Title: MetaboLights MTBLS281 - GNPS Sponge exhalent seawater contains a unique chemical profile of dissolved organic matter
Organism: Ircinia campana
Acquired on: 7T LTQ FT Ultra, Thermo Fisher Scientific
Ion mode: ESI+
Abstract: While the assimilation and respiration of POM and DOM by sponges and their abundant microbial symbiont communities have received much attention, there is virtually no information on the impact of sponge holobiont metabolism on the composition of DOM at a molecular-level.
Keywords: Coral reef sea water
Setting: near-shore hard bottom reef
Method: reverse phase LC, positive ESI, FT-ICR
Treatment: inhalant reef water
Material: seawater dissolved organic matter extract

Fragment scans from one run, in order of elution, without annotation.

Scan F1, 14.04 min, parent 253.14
x=175.0321 abundance=4; x=178.9606 abundance=3; x=193.0885 abundance=11; x=195.0237 abundance=4; x=197.1656 abundance=7; x=207.0251 abundance=15; x=209.1861 abundance=3; x=211.0491 abundance=16; x=217.1242 abundance=7; x=222.2030 abundance=3; x=225.0424 abundance=5; x=234.0504 abundance=4; x=235.0790 abundance=100; x=236.0426 abundance=6

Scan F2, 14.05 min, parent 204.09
x=125.9928 abundance=59; x=138.0846 abundance=8; x=144.1273 abundance=4; x=147.0626 abundance=9; x=148.0769 abundance=7; x=158.0492 abundance=5; x=160.1731 abundance=2; x=161.0586 abundance=4; x=162.0667 abundance=8; x=167.9200 abundance=40; x=176.1219 abundance=72; x=186.0843 abundance=100; x=187.0003 abundance=7; x=189.0380 abundance=6

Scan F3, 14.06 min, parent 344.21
x=130.0091 abundance=4; x=147.9046 abundance=6; x=212.0814 abundance=10; x=213.2564 abundance=3; x=217.9923 abundance=2; x=281.2444 abundance=3; x=284.1630 abundance=100; x=285.0994 abundance=3; x=298.1483 abundance=21; x=299.0679 abundance=5; x=308.9765 abundance=2; x=316.1882 abundance=2; x=326.1078 abundance=19; x=327.1089 abundance=9

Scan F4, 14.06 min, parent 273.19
x=138.1284 abundance=3; x=145.9734 abundance=3; x=147.0253 abundance=6; x=162.1725 abundance=4; x=212.1110 abundance=15; x=213.0694 abundance=100; x=214.1762 abundance=2; x=215.0442 abundance=3; x=227.0056 abundance=16; x=229.0949 abundance=7; x=231.1401 abundance=5; x=236.9734 abundance=3; x=245.1699 abundance=10; x=255.0761 abundance=52

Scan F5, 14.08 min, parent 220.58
x=161.0110 abundance=24; x=163.1342 abundance=6; x=174.1515 abundance=14; x=175.0316 abundance=19; x=176.2249 abundance=7; x=177.9764 abundance=11; x=179.1015 abundance=12; x=191.2428 abundance=4; x=191.9663 abundance=14; x=193.0954 abundance=11; x=201.9922 abundance=70; x=203.0140 abundance=100; x=204.0627 abundance=22; x=205.1003 abundance=4

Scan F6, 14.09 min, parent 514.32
x=215.1019 abundance=11; x=435.1811 abundance=5; x=450.1919 abundance=4; x=451.1247 abundance=7; x=453.9986 abundance=4; x=468.0273 abundance=5; x=469.2065 abundance=7; x=470.1124 abundance=9; x=478.3511 abundance=6; x=479.1740 abundance=76; x=486.0993 abundance=4; x=495.4994 abundance=4; x=496.2041 abundance=64; x=497.1062 abundance=100

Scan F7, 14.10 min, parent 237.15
x=159.1068 abundance=17; x=163.1009 abundance=5; x=173.1247 abundance=9; x=175.0790 abundance=6; x=177.0528 abundance=15; x=179.0939 abundance=5; x=181.0672 abundance=7; x=191.0953 abundance=24; x=193.2352 abundance=8; x=195.0206 abundance=10; x=201.1207 abundance=6; x=209.1239 abundance=15; x=219.0544 abundance=100; x=219.9650 abundance=8

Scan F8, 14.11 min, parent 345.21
x=129.9081 abundance=5; x=148.0736 abundance=10; x=181.9647 abundance=4; x=217.9702 abundance=3; x=283.1085 abundance=3; x=284.2069 abundance=100; x=285.1596 abundance=70; x=298.1883 abundance=18; x=299.2184 abundance=20; x=300.2020 abundance=4; x=309.0902 abundance=5; x=317.2393 abundance=4; x=327.0888 abundance=45; x=328.0663 abundance=4

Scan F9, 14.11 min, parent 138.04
x=59.9482 abundance=4; x=66.9167 abundance=1; x=68.9258 abundance=8; x=82.0360 abundance=15; x=93.0561 abundance=2; x=95.0887 abundance=8; x=95.9247 abundance=100; x=96.9701 abundance=54; x=109.1183 abundance=7; x=109.8939 abundance=30; x=110.8701 abundance=2; x=119.9586 abundance=98; x=121.1486 abundance=11; x=123.1222 abundance=2

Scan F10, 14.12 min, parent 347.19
x=269.1620 abundance=5; x=283.1248 abundance=8; x=285.1618 abundance=7; x=287.1747 abundance=9; x=293.2112 abundance=4; x=301.1563 abundance=17; x=302.2452 abundance=6; x=303.2590 abundance=9; x=305.1397 abundance=5; x=311.0899 abundance=18; x=319.2001 abundance=6; x=328.2925 abundance=4; x=329.0695 abundance=100; x=329.9987 abundance=8

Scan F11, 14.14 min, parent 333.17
x=227.0751 abundance=4; x=251.2780 abundance=4; x=259.1512 abundance=5; x=269.1214 abundance=12; x=271.1345 abundance=6; x=273.1496 abundance=9; x=287.0883 abundance=20; x=288.0809 abundance=4; x=289.1608 abundance=7; x=297.0667 abundance=17; x=301.2267 abundance=4; x=305.2775 abundance=4; x=315.0719 abundance=100; x=316.0350 abundance=5

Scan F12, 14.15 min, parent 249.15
x=161.1715 abundance=3; x=165.1166 abundance=9; x=174.8690 abundance=3; x=185.0234 abundance=3; x=189.0425 abundance=10; x=191.0834 abundance=3; x=193.0735 abundance=3; x=203.0750 abundance=23; x=205.2050 abundance=5; x=207.1127 abundance=3; x=213.0284 abundance=7; x=220.9603 abundance=8; x=231.0377 abundance=100; x=231.9475 abundance=5

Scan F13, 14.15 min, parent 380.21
x=233.1427 abundance=12; x=253.1907 abundance=5; x=299.1459 abundance=7; x=317.2261 abundance=12; x=320.1686 abundance=6; x=322.2537 abundance=7; x=334.0762 abundance=15; x=335.1264 abundance=35; x=336.1025 abundance=8; x=337.1261 abundance=10; x=344.0945 abundance=12; x=345.1532 abundance=13; x=362.1468 abundance=100; x=363.0180 abundance=69

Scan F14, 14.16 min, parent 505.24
x=427.2530 abundance=5; x=441.2436 abundance=14; x=442.2106 abundance=4; x=443.2989 abundance=6; x=451.1273 abundance=5; x=455.1596 abundance=5; x=459.1904 abundance=16; x=460.2182 abundance=6; x=461.1246 abundance=8; x=469.1256 abundance=26; x=475.2055 abundance=4; x=486.0382 abundance=5; x=487.0993 abundance=100; x=488.0136 abundance=16

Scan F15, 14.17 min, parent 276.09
x=216.1724 abundance=8; x=217.0970 abundance=3; x=219.0687 abundance=5; x=230.1168 abundance=20; x=231.0379 abundance=5; x=232.1405 abundance=11; x=240.2017 abundance=5; x=244.2646 abundance=4; x=247.0863 abundance=5; x=248.1104 abundance=16; x=249.0957 abundance=4; x=257.0544 abundance=13; x=258.0204 abundance=100; x=259.1031 abundance=18

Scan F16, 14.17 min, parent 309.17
x=231.0441 abundance=5; x=245.1305 abundance=6; x=249.0715 abundance=5; x=250.0707 abundance=4; x=251.1651 abundance=4; x=263.0620 abundance=15; x=264.1722 abundance=4; x=265.1685 abundance=4; x=273.0452 abundance=13; x=276.9749 abundance=5; x=281.1943 abundance=8; x=290.2250 abundance=6; x=291.1232 abundance=100; x=292.0140 abundance=7

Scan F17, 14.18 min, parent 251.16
x=163.0075 abundance=4; x=187.2150 abundance=3; x=189.1472 abundance=4; x=190.9609 abundance=7; x=193.1049 abundance=3; x=195.1296 abundance=3; x=205.0844 abundance=20; x=206.0820 abundance=3; x=209.0278 abundance=4; x=215.0856 abundance=8; x=223.0318 abundance=8; x=233.0197 abundance=100; x=234.1375 abundance=4; x=236.1142 abundance=3

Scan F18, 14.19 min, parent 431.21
x=349.2638 abundance=6; x=355.1522 abundance=6; x=371.2048 abundance=5; x=373.0163 abundance=4; x=384.4479 abundance=5; x=385.1023 abundance=15; x=387.2133 abundance=8; x=395.1811 abundance=27; x=396.1880 abundance=5; x=402.6935 abundance=4; x=403.2555 abundance=5; x=412.1879 abundance=12; x=413.0825 abundance=100; x=413.9873 abundance=13

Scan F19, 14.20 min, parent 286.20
x=89.8921 abundance=5; x=159.9972 abundance=10; x=161.1960 abundance=6; x=222.0316 abundance=4; x=226.1771 abundance=100; x=230.1440 abundance=6; x=240.1968 abundance=22; x=241.1289 abundance=6; x=242.0665 abundance=7; x=244.0117 abundance=8; x=250.2307 abundance=4; x=258.0324 abundance=7; x=268.0716 abundance=41; x=269.0961 abundance=27

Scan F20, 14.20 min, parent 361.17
x=237.0769 abundance=3; x=257.1174 abundance=3; x=287.1609 abundance=4; x=297.1846 abundance=5; x=301.1423 abundance=8; x=315.1826 abundance=12; x=316.1359 abundance=5; x=317.1651 abundance=4; x=325.1702 abundance=13; x=329.0484 abundance=4; x=333.1668 abundance=5; x=342.1273 abundance=5; x=343.0724 abundance=100; x=344.0668 abundance=7

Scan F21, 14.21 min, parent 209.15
x=108.9239 abundance=7; x=121.0829 abundance=4; x=122.9725 abundance=5; x=147.0208 abundance=4; x=149.0594 abundance=13; x=153.0932 abundance=10; x=163.0468 abundance=18; x=164.9839 abundance=4; x=167.1425 abundance=12; x=173.1654 abundance=8; x=181.1886 abundance=19; x=191.0591 abundance=100; x=192.0959 abundance=7; x=209.1467 abundance=15

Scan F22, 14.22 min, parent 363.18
x=235.1526 abundance=3; x=259.1428 abundance=4; x=285.1368 abundance=3; x=299.1291 abundance=7; x=303.1032 abundance=6; x=309.1789 abundance=4; x=317.0682 abundance=11; x=318.1265 abundance=6; x=319.1288 abundance=4; x=326.9642 abundance=17; x=331.1170 abundance=3; x=344.1222 abundance=9; x=345.0869 abundance=100; x=345.9016 abundance=3

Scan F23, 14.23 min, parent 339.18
x=233.1440 abundance=3; x=247.0905 abundance=3; x=265.2689 abundance=4; x=275.0587 abundance=4; x=277.1077 abundance=4; x=279.1973 abundance=9; x=285.1991 abundance=2; x=293.0422 abundance=10; x=294.2738 abundance=4; x=296.2515 abundance=4; x=303.1035 abundance=12; x=311.0078 abundance=7; x=321.0112 abundance=100; x=322.0326 abundance=11

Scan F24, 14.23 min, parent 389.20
x=315.2407 abundance=3; x=325.2084 abundance=7; x=327.0199 abundance=3; x=329.2328 abundance=6; x=343.0868 abundance=16; x=344.1606 abundance=3; x=345.1154 abundance=7; x=346.7080 abundance=3; x=353.1656 abundance=17; x=357.2510 abundance=4; x=361.1620 abundance=3; x=370.9813 abundance=100; x=372.0837 abundance=6; x=389.1943 abundance=7

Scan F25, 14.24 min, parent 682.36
x=618.2103 abundance=14; x=622.1332 abundance=7; x=627.7195 abundance=7; x=628.3687 abundance=10; x=636.0284 abundance=7; x=636.6930 abundance=11; x=638.1060 abundance=15; x=646.2457 abundance=23; x=647.1884 abundance=7; x=650.4431 abundance=8; x=652.0279 abundance=8; x=663.4977 abundance=25; x=664.1993 abundance=100; x=664.9654 abundance=19

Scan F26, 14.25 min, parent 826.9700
x=562.9839 abundance=5; x=606.1206 abundance=13; x=656.1602 abundance=10; x=697.0369 abundance=8; x=767.2658 abundance=7; x=781.0897 abundance=11; x=782.1133 abundance=19; x=782.8087 abundance=9; x=788.4031 abundance=7; x=789.7530 abundance=12; x=795.0553 abundance=11; x=808.1782 abundance=100; x=809.1503 abundance=43; x=810.2476 abundance=5

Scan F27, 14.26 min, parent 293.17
x=215.1632 abundance=4; x=228.9934 abundance=8; x=230.9549 abundance=4; x=233.1181 abundance=14; x=238.9636 abundance=3; x=247.1699 abundance=17; x=248.1547 abundance=6; x=249.0748 abundance=7; x=251.0475 abundance=6; x=257.0531 abundance=15; x=261.0569 abundance=3; x=265.0977 abundance=9; x=275.0666 abundance=100; x=276.1068 abundance=11

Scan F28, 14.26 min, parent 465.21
x=383.1015 abundance=5; x=393.2484 abundance=4; x=401.0288 abundance=7; x=405.1270 abundance=6; x=410.2040 abundance=3; x=411.1707 abundance=4; x=419.1242 abundance=19; x=420.0606 abundance=7; x=421.0471 abundance=10; x=428.1833 abundance=4; x=429.1709 abundance=24; x=446.2422 abundance=29; x=447.0771 abundance=100; x=448.1816 abundance=15

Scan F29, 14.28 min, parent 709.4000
x=540.8127 abundance=9; x=593.2888 abundance=7; x=637.1813 abundance=7; x=645.3449 abundance=11; x=655.2098 abundance=13; x=663.2407 abundance=8; x=664.9174 abundance=7; x=665.4538 abundance=10; x=673.1909 abundance=25; x=691.1384 abundance=100; x=692.0683 abundance=13; x=692.6549 abundance=6; x=700.0560 abundance=10; x=700.7092 abundance=11

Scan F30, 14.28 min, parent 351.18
x=271.1822 abundance=3; x=287.0325 abundance=4; x=289.1412 abundance=4; x=291.1956 abundance=4; x=296.9430 abundance=3; x=305.0941 abundance=13; x=306.1640 abundance=5; x=307.3683 abundance=4; x=309.1549 abundance=3; x=315.1257 abundance=12; x=323.0638 abundance=5; x=332.2161 abundance=4; x=333.0491 abundance=100; x=333.9808 abundance=7

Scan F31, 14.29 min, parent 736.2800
x=579.8148 abundance=6; x=656.0342 abundance=8; x=656.5432 abundance=11; x=674.3174 abundance=6; x=675.3366 abundance=8; x=690.4269 abundance=6; x=691.1908 abundance=7; x=692.2781 abundance=12; x=700.2140 abundance=7; x=701.2442 abundance=11; x=708.7131 abundance=8; x=717.3023 abundance=7; x=718.0764 abundance=100; x=719.1140 abundance=8

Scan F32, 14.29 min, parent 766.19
x=402.8893 abundance=10; x=524.3050 abundance=6; x=587.0682 abundance=7; x=638.5812 abundance=8; x=643.3007 abundance=10; x=703.1953 abundance=10; x=704.0557 abundance=22; x=712.9583 abundance=21; x=722.3876 abundance=43; x=730.2887 abundance=14; x=735.7012 abundance=13; x=747.4727 abundance=100; x=748.3967 abundance=77; x=749.4006 abundance=10

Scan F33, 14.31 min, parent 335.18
x=207.0811 abundance=3; x=253.1505 abundance=2; x=271.0876 abundance=6; x=273.0347 abundance=3; x=275.2322 abundance=3; x=281.0453 abundance=4; x=289.0617 abundance=19; x=289.9340 abundance=2; x=291.1400 abundance=4; x=299.0902 abundance=20; x=303.0531 abundance=2; x=307.1723 abundance=4; x=317.0069 abundance=100; x=317.9773 abundance=3

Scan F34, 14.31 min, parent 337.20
x=209.0029 abundance=4; x=257.0361 abundance=3; x=261.1376 abundance=5; x=273.1197 abundance=4; x=277.1452 abundance=5; x=283.0422 abundance=4; x=291.1125 abundance=16; x=292.0722 abundance=3; x=293.0218 abundance=7; x=295.1608 abundance=5; x=301.0731 abundance=20; x=309.0898 abundance=5; x=319.0284 abundance=100; x=320.0973 abundance=5

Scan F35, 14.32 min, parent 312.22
x=231.1575 abundance=7; x=249.0709 abundance=26; x=251.1618 abundance=8; x=252.1742 abundance=12; x=265.1790 abundance=6; x=266.0910 abundance=19; x=267.0276 abundance=34; x=268.1767 abundance=15; x=270.1694 abundance=9; x=277.2556 abundance=7; x=279.9449 abundance=7; x=285.2740 abundance=8; x=294.1302 abundance=100; x=295.0918 abundance=45

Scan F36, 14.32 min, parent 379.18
x=262.9399 abundance=4; x=287.0404 abundance=4; x=299.1210 abundance=4; x=315.0866 abundance=9; x=319.2478 abundance=7; x=333.1003 abundance=20; x=334.1515 abundance=7; x=335.0818 abundance=5; x=343.1681 abundance=25; x=347.2654 abundance=4; x=351.2306 abundance=7; x=360.2454 abundance=9; x=361.1250 abundance=100; x=362.0648 abundance=11

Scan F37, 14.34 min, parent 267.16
x=109.0039 abundance=3; x=189.1255 abundance=3; x=203.2211 abundance=4; x=206.9613 abundance=7; x=208.9863 abundance=6; x=211.0062 abundance=3; x=221.0160 abundance=19; x=223.1381 abundance=3; x=224.8677 abundance=4; x=231.0775 abundance=11; x=235.1534 abundance=3; x=239.0719 abundance=12; x=249.1043 abundance=100; x=250.0772 abundance=5

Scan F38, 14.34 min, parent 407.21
x=328.9715 abundance=7; x=343.0854 abundance=5; x=344.2846 abundance=6; x=345.0582 abundance=8; x=347.0764 abundance=6; x=352.9723 abundance=3; x=361.0649 abundance=14; x=362.0117 abundance=7; x=363.0666 abundance=6; x=371.0786 abundance=19; x=375.3890 abundance=4; x=379.2707 abundance=3; x=389.0724 abundance=100; x=390.1190 abundance=8

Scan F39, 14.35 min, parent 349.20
x=248.9461 abundance=3; x=275.1558 abundance=4; x=277.3016 abundance=3; x=285.2112 abundance=12; x=287.0750 abundance=6; x=289.1331 abundance=10; x=303.1605 abundance=19; x=304.2657 abundance=4; x=305.2292 abundance=7; x=307.0555 abundance=5; x=313.1047 abundance=24; x=317.1441 abundance=5; x=331.0393 abundance=100; x=332.0079 abundance=7

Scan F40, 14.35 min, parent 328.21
x=154.9962 abundance=23; x=260.2748 abundance=6; x=265.0536 abundance=11; x=266.1228 abundance=10; x=282.0359 abundance=17; x=283.1227 abundance=80; x=284.1364 abundance=12; x=285.1668 abundance=6; x=286.1758 abundance=12; x=291.9483 abundance=9; x=293.1083 abundance=11; x=300.1737 abundance=7; x=310.1493 abundance=100; x=311.0062 abundance=40

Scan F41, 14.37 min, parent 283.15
x=123.0295 abundance=2; x=181.1131 abundance=2; x=206.9477 abundance=4; x=219.2532 abundance=2; x=223.0799 abundance=21; x=225.1691 abundance=17; x=229.2265 abundance=2; x=237.1868 abundance=5; x=239.1077 abundance=4; x=241.0715 abundance=2; x=247.1819 abundance=8; x=255.0692 abundance=5; x=265.0297 abundance=100; x=266.2054 abundance=5

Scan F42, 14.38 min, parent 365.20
x=237.0413 abundance=5; x=238.1581 abundance=3; x=283.1198 abundance=4; x=301.2464 abundance=6; x=305.1089 abundance=5; x=307.0869 abundance=3; x=319.0677 abundance=15; x=320.2761 abundance=4; x=321.2401 abundance=4; x=322.1101 abundance=3; x=329.2402 abundance=17; x=346.2122 abundance=9; x=347.0971 abundance=100; x=348.2054 abundance=7

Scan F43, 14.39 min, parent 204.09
x=83.9644 abundance=2; x=125.9466 abundance=58; x=138.0773 abundance=10; x=143.9041 abundance=6; x=148.0905 abundance=3; x=158.0844 abundance=3; x=160.1198 abundance=2; x=161.0604 abundance=15; x=161.9715 abundance=4; x=167.8840 abundance=42; x=176.0397 abundance=41; x=185.9476 abundance=100; x=186.9984 abundance=2; x=189.1414 abundance=7

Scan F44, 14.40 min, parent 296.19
x=145.9321 abundance=10; x=158.8832 abundance=11; x=161.0731 abundance=11; x=186.0905 abundance=8; x=236.1556 abundance=100; x=250.0470 abundance=26; x=251.1417 abundance=17; x=252.0977 abundance=6; x=253.9581 abundance=6; x=260.0508 abundance=8; x=264.1005 abundance=6; x=268.1211 abundance=12; x=278.1114 abundance=87; x=278.9772 abundance=41

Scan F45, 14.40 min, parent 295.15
x=159.0807 abundance=37; x=159.9344 abundance=7; x=231.0002 abundance=4; x=233.2677 abundance=5; x=235.1691 abundance=8; x=249.0522 abundance=21; x=250.0882 abundance=7; x=253.0662 abundance=6; x=259.0291 abundance=15; x=263.1676 abundance=5; x=267.0762 abundance=7; x=276.3437 abundance=7; x=277.0443 abundance=100; x=278.0380 abundance=5

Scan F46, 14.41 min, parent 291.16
x=191.0475 abundance=4; x=213.1872 abundance=3; x=227.0555 abundance=4; x=229.0560 abundance=4; x=230.9848 abundance=9; x=233.0711 abundance=6; x=235.1797 abundance=4; x=245.0771 abundance=16; x=247.1469 abundance=10; x=249.0781 abundance=5; x=255.2122 abundance=10; x=263.1106 abundance=6; x=273.0645 abundance=100; x=274.2333 abundance=5

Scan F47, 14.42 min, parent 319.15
x=203.0673 abundance=3; x=219.1691 abundance=3; x=245.2067 abundance=3; x=255.2478 abundance=9; x=257.2299 abundance=3; x=259.2154 abundance=5; x=263.0829 abundance=3; x=273.0959 abundance=21; x=277.1757 abundance=4; x=283.0057 abundance=12; x=286.9117 abundance=3; x=291.0778 abundance=7; x=301.0916 abundance=100; x=302.1430 abundance=3

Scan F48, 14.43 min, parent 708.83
x=449.1228 abundance=8; x=562.1966 abundance=13; x=569.1486 abundance=12; x=571.3867 abundance=6; x=582.4445 abundance=8; x=649.1838 abundance=7; x=662.0605 abundance=10; x=663.0322 abundance=8; x=664.2336 abundance=22; x=665.3540 abundance=21; x=673.1253 abundance=23; x=676.2908 abundance=7; x=690.1410 abundance=100; x=691.1577 abundance=54

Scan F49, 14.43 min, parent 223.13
x=84.9624 abundance=7; x=121.1245 abundance=7; x=138.9551 abundance=17; x=148.9584 abundance=8; x=163.0210 abundance=21; x=166.9956 abundance=5; x=177.0063 abundance=23; x=179.0334 abundance=7; x=181.1178 abundance=14; x=187.0004 abundance=7; x=195.1368 abundance=9; x=204.1611 abundance=5; x=205.0833 abundance=100; x=206.1406 abundance=5

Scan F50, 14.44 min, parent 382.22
x=200.1603 abundance=4; x=230.2372 abundance=4; x=319.1935 abundance=14; x=322.2832 abundance=5; x=336.1890 abundance=19; x=337.0391 abundance=18; x=337.9932 abundance=17; x=341.0015 abundance=4; x=346.2483 abundance=11; x=347.1585 abundance=16; x=350.2772 abundance=3; x=354.1241 abundance=8; x=364.1813 abundance=100; x=365.0822 abundance=58

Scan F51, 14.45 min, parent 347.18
x=228.9756 abundance=3; x=245.1238 abundance=2; x=254.9824 abundance=2; x=283.1569 abundance=4; x=285.2926 abundance=3; x=286.9484 abundance=4; x=301.0665 abundance=15; x=303.2435 abundance=5; x=304.1078 abundance=3; x=305.1030 abundance=4; x=311.0756 abundance=13; x=319.3372 abundance=4; x=329.1032 abundance=100; x=330.1367 abundance=3

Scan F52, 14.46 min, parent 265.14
x=191.0883 abundance=4; x=201.0079 abundance=4; x=203.0975 abundance=4; x=205.0338 abundance=9; x=207.0775 abundance=6; x=209.2644 abundance=5; x=219.1049 abundance=20; x=221.0172 abundance=7; x=223.1785 abundance=6; x=229.1953 abundance=7; x=235.1816 abundance=4; x=237.0902 abundance=16; x=247.0576 abundance=100; x=248.0620 abundance=5

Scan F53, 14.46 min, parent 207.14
x=107.0112 abundance=4; x=123.1181 abundance=5; x=137.0553 abundance=100; x=144.9462 abundance=5; x=147.1585 abundance=16; x=149.1361 abundance=28; x=151.0953 abundance=4; x=161.0847 abundance=18; x=162.9756 abundance=9; x=165.1259 abundance=26; x=179.1233 abundance=14; x=189.0902 abundance=93; x=190.1411 abundance=5; x=192.0407 abundance=4

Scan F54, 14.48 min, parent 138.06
x=54.9666 abundance=2; x=56.0388 abundance=1; x=68.9608 abundance=3; x=93.1102 abundance=3; x=95.9095 abundance=100; x=96.9663 abundance=42; x=110.0546 abundance=33; x=111.0686 abundance=10; x=120.0881 abundance=22; x=120.9887 abundance=7; x=123.0357 abundance=2

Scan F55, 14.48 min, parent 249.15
x=118.9753 abundance=11; x=145.0216 abundance=6; x=153.0594 abundance=4; x=161.0451 abundance=3; x=185.1739 abundance=7; x=187.2356 abundance=4; x=189.1081 abundance=7; x=191.1683 abundance=3; x=203.0937 abundance=35; x=207.0823 abundance=16; x=213.0696 abundance=4; x=221.0049 abundance=6; x=230.9860 abundance=100; x=232.0973 abundance=4

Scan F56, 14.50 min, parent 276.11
x=204.2006 abundance=7; x=215.1024 abundance=5; x=216.1743 abundance=7; x=217.1592 abundance=5; x=220.1449 abundance=4; x=230.1529 abundance=18; x=231.1735 abundance=6; x=232.1495 abundance=13; x=234.1049 abundance=8; x=243.9938 abundance=6; x=248.1519 abundance=18; x=255.2767 abundance=6; x=258.0548 abundance=100; x=259.0738 abundance=21

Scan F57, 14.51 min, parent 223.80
x=139.0443 abundance=19; x=163.0369 abundance=21; x=164.1375 abundance=5; x=164.9072 abundance=11; x=166.9454 abundance=6; x=177.0409 abundance=24; x=178.0493 abundance=10; x=179.0952 abundance=5; x=181.0848 abundance=15; x=182.0279 abundance=8; x=187.2338 abundance=7; x=194.9960 abundance=10; x=205.0121 abundance=100; x=205.9829 abundance=35

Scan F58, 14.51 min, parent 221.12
x=137.0542 abundance=25; x=161.0533 abundance=6; x=163.0867 abundance=9; x=165.0141 abundance=100; x=175.0552 abundance=4; x=177.1189 abundance=2; x=179.0696 abundance=3; x=185.0207 abundance=1; x=189.1431 abundance=2; x=193.0622 abundance=5; x=202.1044 abundance=1; x=203.0130 abundance=89; x=206.0670 abundance=2

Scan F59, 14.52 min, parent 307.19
x=108.9660 abundance=5; x=150.9966 abundance=3; x=207.0707 abundance=4; x=229.0618 abundance=3; x=233.0257 abundance=4; x=243.1675 abundance=5; x=247.0492 abundance=4; x=249.0798 abundance=8; x=261.0577 abundance=11; x=271.2047 abundance=10; x=279.0751 abundance=6; x=288.1759 abundance=3; x=289.0127 abundance=100; x=290.0867 abundance=8

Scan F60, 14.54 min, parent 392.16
x=245.0121 abundance=19; x=257.1961 abundance=6; x=275.1173 abundance=7; x=315.2780 abundance=13; x=319.1956 abundance=7; x=328.8445 abundance=6; x=346.2632 abundance=19; x=347.2087 abundance=19; x=348.3644 abundance=5; x=356.1444 abundance=11; x=357.0253 abundance=7; x=373.1695 abundance=6; x=374.0503 abundance=100; x=375.0446 abundance=19

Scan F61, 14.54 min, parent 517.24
x=389.1391 abundance=4; x=453.4661 abundance=4; x=455.2309 abundance=6; x=462.9925 abundance=4; x=471.0179 abundance=14; x=471.9282 abundance=7; x=473.2629 abundance=5; x=474.1202 abundance=3; x=480.8375 abundance=9; x=481.3401 abundance=19; x=485.0842 abundance=7; x=498.2122 abundance=8; x=499.0342 abundance=100; x=500.0416 abundance=18

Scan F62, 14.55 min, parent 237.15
x=109.0248 abundance=4; x=159.1100 abundance=7; x=163.1271 abundance=4; x=173.0431 abundance=8; x=177.0420 abundance=20; x=177.8625 abundance=4; x=179.2056 abundance=5; x=191.0615 abundance=25; x=193.1413 abundance=9; x=195.0143 abundance=7; x=201.0233 abundance=5; x=209.1172 abundance=9; x=219.0694 abundance=100; x=220.1614 abundance=4

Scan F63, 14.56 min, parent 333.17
x=248.9703 abundance=3; x=259.2222 abundance=4; x=269.1443 abundance=8; x=271.0354 abundance=8; x=273.0966 abundance=6; x=275.1008 abundance=3; x=279.1027 abundance=4; x=287.0183 abundance=20; x=289.1801 abundance=5; x=297.1510 abundance=19; x=301.1850 abundance=3; x=305.2061 abundance=4; x=315.0906 abundance=100; x=315.9402 abundance=7

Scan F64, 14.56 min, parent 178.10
x=69.0433 abundance=5; x=69.9148 abundance=1; x=80.9261 abundance=5; x=82.9495 abundance=20; x=85.9770 abundance=3; x=96.9508 abundance=66; x=100.0426 abundance=6; x=106.9910 abundance=13; x=124.0565 abundance=2; x=124.9991 abundance=100; x=135.9451 abundance=2; x=141.9993 abundance=37; x=149.8766 abundance=4; x=159.9393 abundance=5

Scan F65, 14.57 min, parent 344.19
x=198.2016 abundance=3; x=216.0400 abundance=100; x=262.1383 abundance=4; x=281.0984 abundance=3; x=282.2019 abundance=2; x=284.2920 abundance=6; x=298.1384 abundance=3; x=299.0960 abundance=4; x=300.2152 abundance=2; x=308.0481 abundance=3; x=309.2025 abundance=4; x=325.2083 abundance=4; x=326.0537 abundance=54; x=327.1026 abundance=11

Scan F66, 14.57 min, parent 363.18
x=217.1238 abundance=3; x=271.0223 abundance=3; x=299.1401 abundance=4; x=301.0285 abundance=4; x=302.9133 abundance=3; x=317.0535 abundance=16; x=318.0878 abundance=7; x=319.1125 abundance=3; x=327.1386 abundance=13; x=331.0107 abundance=3; x=335.1096 abundance=7; x=344.1062 abundance=11; x=345.1139 abundance=100; x=346.0046 abundance=9

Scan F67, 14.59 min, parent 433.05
x=145.0544 abundance=9; x=243.0881 abundance=28; x=244.0623 abundance=58; x=269.0539 abundance=14; x=287.0530 abundance=22; x=288.0569 abundance=9; x=369.1128 abundance=12; x=371.0985 abundance=22; x=373.1240 abundance=9; x=387.1100 abundance=17; x=389.1223 abundance=6; x=396.9993 abundance=32; x=414.1797 abundance=32; x=415.0346 abundance=100

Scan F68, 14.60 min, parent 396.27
x=260.2204 abundance=7; x=278.1741 abundance=12; x=288.2505 abundance=10; x=306.2275 abundance=51; x=315.1821 abundance=5; x=324.2711 abundance=100; x=332.7357 abundance=4; x=333.2571 abundance=13; x=350.2102 abundance=33; x=351.1927 abundance=28; x=360.1478 abundance=5; x=360.9854 abundance=10; x=378.1058 abundance=57; x=379.0114 abundance=43

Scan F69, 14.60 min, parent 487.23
x=359.1255 abundance=5; x=360.2439 abundance=6; x=399.1410 abundance=4; x=404.9355 abundance=6; x=423.1764 abundance=4; x=424.2076 abundance=6; x=433.1595 abundance=5; x=441.1959 abundance=14; x=442.0344 abundance=9; x=443.2040 abundance=11; x=451.1386 abundance=24; x=468.2308 abundance=17; x=469.1500 abundance=100; x=470.0623 abundance=8

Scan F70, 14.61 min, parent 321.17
x=205.1569 abundance=4; x=232.9403 abundance=6; x=243.1516 abundance=4; x=247.1697 abundance=4; x=249.0316 abundance=4; x=256.9139 abundance=6; x=259.0439 abundance=5; x=261.0209 abundance=11; x=275.0931 abundance=12; x=276.0981 abundance=3; x=279.0803 abundance=7; x=285.1305 abundance=22; x=293.1788 abundance=6; x=303.0862 abundance=100

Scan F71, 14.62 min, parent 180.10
x=54.9003 abundance=6; x=68.9649 abundance=6; x=82.9068 abundance=23; x=85.9598 abundance=7; x=96.9265 abundance=82; x=99.9546 abundance=14; x=107.0040 abundance=8; x=124.9962 abundance=100; x=134.0465 abundance=8; x=137.9797 abundance=19; x=142.0433 abundance=41; x=152.0699 abundance=10; x=162.0217 abundance=34; x=162.9999 abundance=13

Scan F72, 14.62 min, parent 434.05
x=244.1078 abundance=9; x=245.0610 abundance=15; x=331.1990 abundance=6; x=371.1722 abundance=6; x=372.0747 abundance=10; x=387.1043 abundance=15; x=388.1230 abundance=9; x=389.2400 abundance=9; x=389.9898 abundance=8; x=397.1247 abundance=22; x=398.0374 abundance=16; x=415.1575 abundance=100; x=416.0746 abundance=68; x=417.1826 abundance=16

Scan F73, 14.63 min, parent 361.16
x=245.1467 abundance=11; x=257.2326 abundance=4; x=287.0644 abundance=4; x=297.1328 abundance=6; x=299.2313 abundance=4; x=301.1026 abundance=4; x=315.1041 abundance=16; x=316.1295 abundance=3; x=317.1711 abundance=6; x=319.1262 abundance=3; x=325.0826 abundance=14; x=342.1010 abundance=12; x=343.0725 abundance=100; x=344.1750 abundance=7

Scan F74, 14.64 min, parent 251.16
x=147.1343 abundance=7; x=150.9560 abundance=4; x=173.1700 abundance=5; x=177.0526 abundance=5; x=187.0257 abundance=8; x=191.1224 abundance=11; x=193.1591 abundance=6; x=195.1562 abundance=4; x=205.0700 abundance=26; x=207.0887 abundance=5; x=209.0807 abundance=6; x=214.9959 abundance=15; x=223.0041 abundance=13; x=233.0757 abundance=100

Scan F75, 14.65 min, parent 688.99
x=519.2681 abundance=8; x=555.0286 abundance=6; x=608.2105 abundance=10; x=626.3748 abundance=7; x=629.2294 abundance=6; x=631.5150 abundance=8; x=635.0856 abundance=7; x=644.2292 abundance=12; x=652.0322 abundance=28; x=653.1345 abundance=24; x=660.1136 abundance=6; x=670.0401 abundance=84; x=671.1233 abundance=100; x=672.1960 abundance=10

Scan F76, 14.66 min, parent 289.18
x=201.0692 abundance=4; x=225.0420 abundance=9; x=225.9691 abundance=4; x=227.1869 abundance=3; x=229.1548 abundance=9; x=231.1415 abundance=4; x=233.1519 abundance=10; x=243.1666 abundance=16; x=245.2188 abundance=10; x=253.1745 abundance=9; x=257.0729 abundance=6; x=260.9702 abundance=18; x=271.0174 abundance=100; x=272.0758 abundance=5

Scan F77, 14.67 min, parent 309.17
x=199.1722 abundance=8; x=225.0955 abundance=4; x=227.0926 abundance=5; x=245.2877 abundance=3; x=253.1346 abundance=4; x=263.0165 abundance=17; x=264.1267 abundance=4; x=265.1138 abundance=6; x=267.1302 abundance=6; x=272.9833 abundance=15; x=281.1795 abundance=10; x=290.1234 abundance=4; x=291.0772 abundance=100; x=291.9648 abundance=5

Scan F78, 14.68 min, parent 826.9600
x=414.7353 abundance=7; x=478.0515 abundance=9; x=627.4844 abundance=7; x=708.9999 abundance=16; x=739.5109 abundance=7; x=745.1486 abundance=11; x=772.2867 abundance=20; x=782.4031 abundance=12; x=783.4688 abundance=12; x=790.3521 abundance=16; x=791.0298 abundance=27; x=808.1395 abundance=100; x=808.8884 abundance=33; x=809.4515 abundance=35

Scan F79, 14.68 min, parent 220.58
x=137.1296 abundance=5; x=149.1129 abundance=5; x=161.0445 abundance=9; x=165.0777 abundance=13; x=174.0298 abundance=10; x=175.0227 abundance=17; x=176.0857 abundance=6; x=177.0969 abundance=15; x=178.0669 abundance=15; x=179.0222 abundance=7; x=192.1742 abundance=25; x=193.1857 abundance=9; x=202.0410 abundance=80; x=203.0301 abundance=100

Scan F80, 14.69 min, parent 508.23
x=391.9872 abundance=6; x=427.3044 abundance=10; x=444.1299 abundance=8; x=445.1230 abundance=11; x=447.3981 abundance=8; x=454.2295 abundance=6; x=462.1219 abundance=15; x=462.9169 abundance=11; x=464.1302 abundance=13; x=472.0710 abundance=31; x=473.1401 abundance=25; x=489.3662 abundance=11; x=490.0911 abundance=100; x=491.0319 abundance=67

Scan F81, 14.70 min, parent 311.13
x=199.0991 abundance=4; x=211.0175 abundance=3; x=225.0288 abundance=7; x=237.2381 abundance=3; x=239.0473 abundance=3; x=251.1953 abundance=6; x=265.1223 abundance=36; x=267.1535 abundance=5; x=269.1879 abundance=3; x=275.0233 abundance=6; x=278.9714 abundance=3; x=283.0951 abundance=10; x=293.0570 abundance=100; x=294.0876 abundance=6

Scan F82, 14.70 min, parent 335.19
x=206.9254 abundance=3; x=259.1215 abundance=4; x=261.1204 abundance=5; x=271.1599 abundance=5; x=275.2033 abundance=3; x=281.2022 abundance=3; x=289.0627 abundance=26; x=290.1897 abundance=4; x=291.0882 abundance=4; x=293.0708 abundance=4; x=299.2277 abundance=12; x=317.0887 abundance=100; x=318.0926 abundance=8; x=325.9667 abundance=4

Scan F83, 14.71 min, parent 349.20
x=259.2048 abundance=4; x=271.0905 abundance=5; x=275.1696 abundance=3; x=285.0964 abundance=9; x=287.1129 abundance=3; x=289.0209 abundance=5; x=303.1057 abundance=12; x=304.1083 abundance=4; x=305.0109 abundance=3; x=313.1311 abundance=17; x=321.2580 abundance=4; x=330.0131 abundance=4; x=331.0084 abundance=100; x=332.0973 abundance=10

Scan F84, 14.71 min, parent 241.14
x=147.0483 abundance=4; x=157.1178 abundance=4; x=162.9830 abundance=4; x=177.0367 abundance=3; x=181.0342 abundance=4; x=193.0658 abundance=3; x=195.0784 abundance=20; x=196.0996 abundance=3; x=197.2404 abundance=4; x=199.1094 abundance=5; x=205.0292 abundance=10; x=213.0679 abundance=15; x=223.0013 abundance=100; x=224.1614 abundance=5

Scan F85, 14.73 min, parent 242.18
x=157.0667 abundance=4; x=163.0372 abundance=5; x=164.1771 abundance=4; x=181.0026 abundance=91; x=181.9320 abundance=12; x=196.1176 abundance=8; x=198.0391 abundance=7; x=200.0979 abundance=7; x=206.1223 abundance=9; x=214.0604 abundance=16; x=221.2491 abundance=4; x=224.0849 abundance=100; x=224.9539 abundance=11; x=242.1815 abundance=63

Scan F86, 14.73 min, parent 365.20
x=283.0132 abundance=3; x=291.1328 abundance=3; x=301.1152 abundance=7; x=303.1061 abundance=3; x=305.1425 abundance=4; x=319.0936 abundance=11; x=320.1444 abundance=4; x=321.0886 abundance=5; x=329.2687 abundance=16; x=333.2591 abundance=3; x=337.1534 abundance=4; x=346.2432 abundance=6; x=347.0302 abundance=100; x=348.0415 abundance=8

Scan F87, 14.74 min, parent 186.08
x=113.9702 abundance=6; x=122.1491 abundance=1; x=125.9795 abundance=21; x=126.9235 abundance=5; x=129.9779 abundance=1; x=137.9402 abundance=8; x=140.0533 abundance=13; x=142.0666 abundance=3; x=143.9818 abundance=28; x=153.9456 abundance=2; x=158.1550 abundance=6; x=167.9490 abundance=100; x=169.1699 abundance=1; x=170.9902 abundance=1

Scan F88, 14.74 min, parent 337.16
x=210.1811 abundance=3; x=245.0329 abundance=3; x=258.9545 abundance=5; x=261.1747 abundance=3; x=273.1030 abundance=8; x=277.1234 abundance=6; x=282.9429 abundance=4; x=291.0645 abundance=13; x=292.0562 abundance=5; x=292.9897 abundance=4; x=301.0941 abundance=18; x=307.1129 abundance=3; x=318.9912 abundance=100; x=320.0308 abundance=7

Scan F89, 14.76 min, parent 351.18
x=277.1857 abundance=3; x=287.1928 abundance=6; x=291.0374 abundance=3; x=292.9839 abundance=3; x=297.2026 abundance=3; x=305.0472 abundance=15; x=306.0827 abundance=4; x=307.2414 abundance=3; x=315.0208 abundance=21; x=319.1009 abundance=3; x=323.3093 abundance=3; x=332.1902 abundance=3; x=333.0925 abundance=100; x=334.0836 abundance=8

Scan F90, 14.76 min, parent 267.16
x=161.1330 abundance=4; x=179.0765 abundance=3; x=189.0646 abundance=4; x=193.1338 abundance=3; x=203.0411 abundance=9; x=207.0132 abundance=13; x=209.0444 abundance=5; x=210.8931 abundance=5; x=220.9731 abundance=12; x=225.0928 abundance=5; x=230.9975 abundance=9; x=239.1933 abundance=8; x=249.0647 abundance=100; x=250.1440 abundance=4

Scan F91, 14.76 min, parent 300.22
x=162.0293 abundance=3; x=226.1969 abundance=2; x=237.1663 abundance=2; x=240.0806 abundance=4; x=241.1189 abundance=100; x=254.0573 abundance=7; x=255.1973 abundance=6; x=258.2333 abundance=5; x=264.2798 abundance=2; x=264.9422 abundance=2; x=271.9998 abundance=4; x=273.1358 abundance=2; x=282.0523 abundance=26; x=283.0602 abundance=18
